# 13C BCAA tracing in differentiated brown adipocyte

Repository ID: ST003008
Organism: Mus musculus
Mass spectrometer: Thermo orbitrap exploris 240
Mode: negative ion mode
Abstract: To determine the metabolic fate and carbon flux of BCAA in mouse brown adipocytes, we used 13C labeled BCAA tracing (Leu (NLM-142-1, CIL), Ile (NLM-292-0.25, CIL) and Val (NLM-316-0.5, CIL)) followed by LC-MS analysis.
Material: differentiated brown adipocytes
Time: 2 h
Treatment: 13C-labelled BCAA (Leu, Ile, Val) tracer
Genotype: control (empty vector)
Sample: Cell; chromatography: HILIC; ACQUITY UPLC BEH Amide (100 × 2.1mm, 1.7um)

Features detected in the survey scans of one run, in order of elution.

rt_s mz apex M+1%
18 201.0712 8.0e4 -
22 202.0823 1.5e5 -
27 217.0659 9.3e4 -
32 293.1797 9.4e5 16
32 114.9363 6.8e5 -
32 87.0087 5.0e5 -
32 417.2102 4.8e5 29
32 269.2487 4.2e5 20
32 213.0558 4.2e5 -
32 305.0821 3.9e5 -
32 253.2174 3.1e5 16
32 215.0328 1.8e5 -
32 155.8742 1.8e5 -
32 321.2108 1.6e5 -
32 178.8804 1.6e5 -
32 183.0047 1.6e5 -
32 123.9021 1.5e5 -
32 137.0244 1.5e5 -
32 79.9568 1.3e5 -
32 307.1950 1.3e5 -
32 313.1916 1.3e5 -
32 98.0247 1.3e5 -
32 403.1945 1.2e5 -
32 181.0254 1.1e5 -
32 134.0472 1.1e5 -
32 188.0104 1.1e5 -
32 101.0244 9.6e4 -
32 112.9992 9.2e4 -
32 180.8786 8.8e4 -
32 435.2959 8.8e4 -
32 143.1077 8.7e4 -
32 147.9465 8.1e4 -
32 145.0506 6.9e4 -
32 365.2668 8.8e5 20
32 465.2890 8.6e5 21
32 279.1637 7.8e5 -
32 421.2263 7.1e5 19
32 227.2017 5.4e5 17
32 241.2174 4.6e5 18
32 281.2488 4.5e5 26
32 252.0735 3.9e5 -
32 397.2262 3.8e5 19
32 411.2419 3.6e5 -
32 314.9389 3.4e5 -
32 117.9287 3.3e5 -
32 367.3577 3.1e5 27
32 88.0040 3.1e5 -
32 311.2958 2.9e5 -
32 353.1999 2.3e5 -
32 229.0506 2.2e5 -
32 323.1900 2.2e5 -
32 171.1390 2.2e5 -
32 340.2095 2.1e5 -
32 309.1745 2.1e5 -
32 337.2058 2.0e5 -
32 179.0561 2.0e5 -
32 286.1352 2.0e5 -
32 337.1329 2.0e5 -
32 292.8916 1.9e5 -
32 368.2413 1.9e5 -
32 256.9612 1.8e5 -
32 239.0774 1.8e5 -
32 367.2156 1.8e5 -
32 279.1272 1.7e5 -
32 96.9601 1.7e5 -
32 124.0074 1.7e5 -
32 393.2675 1.7e5 -
32 425.2575 1.6e5 -
32 75.0088 1.6e5 -
32 239.9702 1.6e5 -
32 223.1010 1.5e5 -
32 188.0023 1.5e5 -
32 381.3734 1.4e5 -
32 207.0695 1.4e5 -
32 115.0401 1.3e5 -
32 297.2437 1.3e5 -
32 269.2124 1.3e5 -
32 377.2363 1.2e5 -
32 395.3890 1.2e5 -
32 353.3421 1.2e5 -
32 230.9969 1.1e5 -
32 72.9931 1.1e5 -
32 381.2312 1.0e5 -
32 345.2812 1.0e5 -
32 182.0095 9.9e4 -
32 318.9333 9.1e4 -
32 130.9573 8.8e4 -
32 429.1980 8.5e4 -
32 341.2223 8.4e4 -
32 395.2470 8.3e4 -
32 439.2732 8.0e4 -
32 171.1026 7.5e4 -
32 201.9576 7.4e4 -
32 171.0274 7.4e4 -
32 299.2593 7.0e4 -
32 349.2413 9.5e5 19
32 181.0539 5.3e5 -
32 424.1772 4.4e5 21
32 310.9022 3.2e5 -
32 316.9362 3.2e5 -
